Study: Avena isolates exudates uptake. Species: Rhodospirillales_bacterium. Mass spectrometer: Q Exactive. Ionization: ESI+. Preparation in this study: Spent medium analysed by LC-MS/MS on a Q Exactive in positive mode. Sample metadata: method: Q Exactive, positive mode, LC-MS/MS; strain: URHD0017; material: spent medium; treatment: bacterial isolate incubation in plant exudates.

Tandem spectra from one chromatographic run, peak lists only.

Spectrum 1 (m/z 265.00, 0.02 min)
223.978, 422 / 237.994, 23 / 241.988, 1000 / 256.004, 324

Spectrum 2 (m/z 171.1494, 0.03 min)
72.045, 233 / 83.087, 53 / 89.072, 522 / 171.150, 1000

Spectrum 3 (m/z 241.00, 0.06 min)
58.958, 32 / 196.967, 61 / 213.993, 1000 / 223.978, 584 / 232.004, 656

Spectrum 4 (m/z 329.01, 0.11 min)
88.077, 30 / 98.985, 1000 / 174.993, 370 / 176.989, 175 / 238.241, 26 / 251.001, 39 / 252.998, 114 / 278.822, 26 / 294.075, 26

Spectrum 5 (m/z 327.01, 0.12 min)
98.985, 1000 / 174.993, 579 / 251.001, 245 / 327.010, 42

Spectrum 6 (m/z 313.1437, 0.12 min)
73.979, 46 / 91.055, 1000 / 149.024, 447 / 243.831, 57 / 244.227, 45 / 272.971, 311

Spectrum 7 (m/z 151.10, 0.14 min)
58.066, 244 / 59.074, 329 / 89.061, 1000 / 122.033, 330

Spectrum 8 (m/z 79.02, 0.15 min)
61.012, 208 / 62.020, 57 / 63.999, 631 / 79.022, 1000

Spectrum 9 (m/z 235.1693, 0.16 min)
88.022, 29 / 122.073, 27 / 144.994, 100 / 179.108, 72 / 197.028, 29 / 235.170, 1000

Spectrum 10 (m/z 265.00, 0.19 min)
196.967, 20 / 223.978, 405 / 241.988, 1000 / 256.004, 304

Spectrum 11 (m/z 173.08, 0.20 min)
72.045, 61 / 89.072, 160 / 111.045, 35 / 155.071, 71 / 173.079, 1000

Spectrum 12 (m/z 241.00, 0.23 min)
58.971, 31 / 75.070, 35 / 139.916, 39 / 213.994, 1000 / 223.977, 502 / 232.004, 610

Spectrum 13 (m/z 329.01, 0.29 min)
98.985, 1000 / 174.993, 365 / 176.989, 197 / 191.111, 26 / 210.132, 34 / 252.998, 126

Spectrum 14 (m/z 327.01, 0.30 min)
50.939, 22 / 58.081, 23 / 74.002, 28 / 98.985, 1000 / 167.849, 27 / 174.993, 480 / 250.298, 33 / 251.001, 123

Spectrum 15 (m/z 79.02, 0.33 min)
61.012, 199 / 62.020, 50 / 63.999, 723 / 79.022, 1000

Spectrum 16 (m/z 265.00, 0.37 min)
196.966, 23 / 223.978, 441 / 241.988, 1000 / 256.004, 327

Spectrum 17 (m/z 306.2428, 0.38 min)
88.077, 62 / 125.074, 29 / 148.949, 29 / 212.893, 31 / 219.175, 1000 / 220.179, 126 / 223.980, 37 / 241.989, 56 / 265.004, 222 / 297.870, 31 / 306.242, 40

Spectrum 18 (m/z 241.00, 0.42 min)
85.065, 30 / 129.825, 35 / 139.057, 31 / 200.810, 37 / 213.993, 1000 / 214.978, 38 / 223.978, 428 / 232.004, 666

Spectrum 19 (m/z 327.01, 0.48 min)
69.920, 21 / 75.882, 24 / 78.994, 29 / 85.101, 24 / 98.985, 1000 / 103.059, 25 / 174.993, 518 / 251.001, 143 / 255.861, 27

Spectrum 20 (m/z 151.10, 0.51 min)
58.066, 514 / 59.074, 1000 / 89.061, 804 / 117.851, 500

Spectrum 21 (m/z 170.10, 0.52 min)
72.045, 419 / 83.087, 52 / 89.072, 829 / 93.059, 35 / 114.962, 25 / 170.097, 1000

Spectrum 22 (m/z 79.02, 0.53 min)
61.012, 196 / 62.020, 73 / 63.999, 747 / 79.022, 1000

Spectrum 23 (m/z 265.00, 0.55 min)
196.966, 25 / 223.978, 442 / 241.988, 1000 / 256.004, 310

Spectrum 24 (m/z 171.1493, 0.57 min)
72.045, 222 / 83.087, 58 / 89.072, 476 / 171.150, 1000

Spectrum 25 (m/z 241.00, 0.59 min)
196.968, 48 / 213.993, 1000 / 223.978, 563 / 232.004, 737

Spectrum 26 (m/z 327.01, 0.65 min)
54.899, 25 / 88.077, 39 / 98.985, 1000 / 134.153, 29 / 170.200, 26 / 174.993, 505 / 251.001, 158

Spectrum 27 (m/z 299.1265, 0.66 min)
60.071, 48 / 130.939, 485 / 187.002, 1000 / 194.946, 53 / 243.064, 224

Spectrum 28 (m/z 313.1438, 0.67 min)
52.999, 31 / 91.055, 1000 / 92.059, 38 / 149.024, 413 / 243.300, 60 / 250.130, 45 / 272.971, 301

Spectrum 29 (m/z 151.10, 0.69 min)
58.066, 378 / 59.074, 648 / 65.084, 143 / 89.061, 1000 / 134.062, 179

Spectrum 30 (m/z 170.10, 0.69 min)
72.045, 359 / 83.087, 46 / 89.072, 869 / 92.050, 31 / 93.058, 19 / 170.097, 1000

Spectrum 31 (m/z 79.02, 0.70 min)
61.012, 240 / 62.020, 58 / 62.991, 19 / 63.999, 780 / 79.022, 1000

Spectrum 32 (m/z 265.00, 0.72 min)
196.966, 23 / 223.978, 419 / 241.988, 1000 / 256.004, 332

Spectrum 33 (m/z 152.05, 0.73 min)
58.066, 180 / 59.074, 194 / 68.945, 32 / 89.061, 62 / 127.087, 41 / 152.048, 1000

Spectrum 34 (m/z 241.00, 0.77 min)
73.029, 49 / 73.915, 35 / 85.051, 31 / 213.994, 1000 / 223.978, 580 / 232.004, 563

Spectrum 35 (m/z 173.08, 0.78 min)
66.090, 36 / 72.045, 70 / 89.072, 103 / 90.076, 47 / 97.055, 39 / 146.083, 43 / 173.080, 1000

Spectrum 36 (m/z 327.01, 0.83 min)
88.077, 34 / 98.985, 1000 / 174.993, 416 / 251.000, 200 / 313.747, 31

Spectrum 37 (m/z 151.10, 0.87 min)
58.066, 992 / 59.074, 959 / 77.979, 209 / 85.903, 213 / 89.061, 1000

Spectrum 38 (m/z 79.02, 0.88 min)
61.012, 211 / 62.019, 30 / 62.991, 16 / 63.999, 730 / 79.022, 1000

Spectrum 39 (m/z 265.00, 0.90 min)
196.967, 21 / 223.978, 425 / 237.993, 22 / 241.988, 1000 / 256.004, 306

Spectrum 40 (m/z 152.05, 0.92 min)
50.000, 22 / 56.937, 25 / 58.066, 106 / 59.074, 171 / 89.061, 108 / 103.934, 27 / 152.048, 1000

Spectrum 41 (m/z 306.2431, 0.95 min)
60.035, 26 / 60.039, 29 / 83.893, 30 / 83.943, 30 / 88.077, 54 / 109.963, 37 / 127.103, 34 / 149.095, 32 / 219.175, 1000 / 220.179, 65 / 223.979, 134 / 241.988, 52 / 262.300, 37 / 265.004, 437 / 306.245, 42

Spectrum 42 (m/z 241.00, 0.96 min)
108.934, 35 / 192.779, 37 / 196.967, 45 / 213.993, 1000 / 214.014, 45 / 223.977, 469 / 232.004, 674

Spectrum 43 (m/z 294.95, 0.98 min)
132.852, 70 / 184.020, 281 / 229.147, 76 / 240.081, 115 / 294.953, 1000

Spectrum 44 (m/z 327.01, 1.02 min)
88.077, 35 / 98.985, 1000 / 170.787, 33 / 174.993, 535 / 212.894, 38 / 251.001, 205

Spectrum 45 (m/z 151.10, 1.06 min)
58.066, 914 / 59.074, 704 / 89.061, 1000

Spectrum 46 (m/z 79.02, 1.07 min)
61.012, 220 / 62.020, 58 / 62.991, 22 / 63.999, 715 / 79.022, 1000

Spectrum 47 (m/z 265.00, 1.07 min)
196.966, 21 / 223.978, 440 / 241.988, 1000 / 256.004, 308

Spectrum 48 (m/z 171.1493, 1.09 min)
72.045, 217 / 83.087, 60 / 89.072, 536 / 171.150, 1000

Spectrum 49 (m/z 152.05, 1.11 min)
54.043, 20 / 55.075, 26 / 58.066, 149 / 59.074, 146 / 89.061, 86 / 152.048, 1000

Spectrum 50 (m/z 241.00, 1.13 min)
162.880, 43 / 213.993, 1000 / 223.978, 557 / 232.004, 592

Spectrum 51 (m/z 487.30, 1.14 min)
263.049, 29 / 319.111, 164 / 375.173, 1000 / 376.177, 116 / 431.236, 534 / 432.238, 62 / 464.959, 34 / 487.299, 504
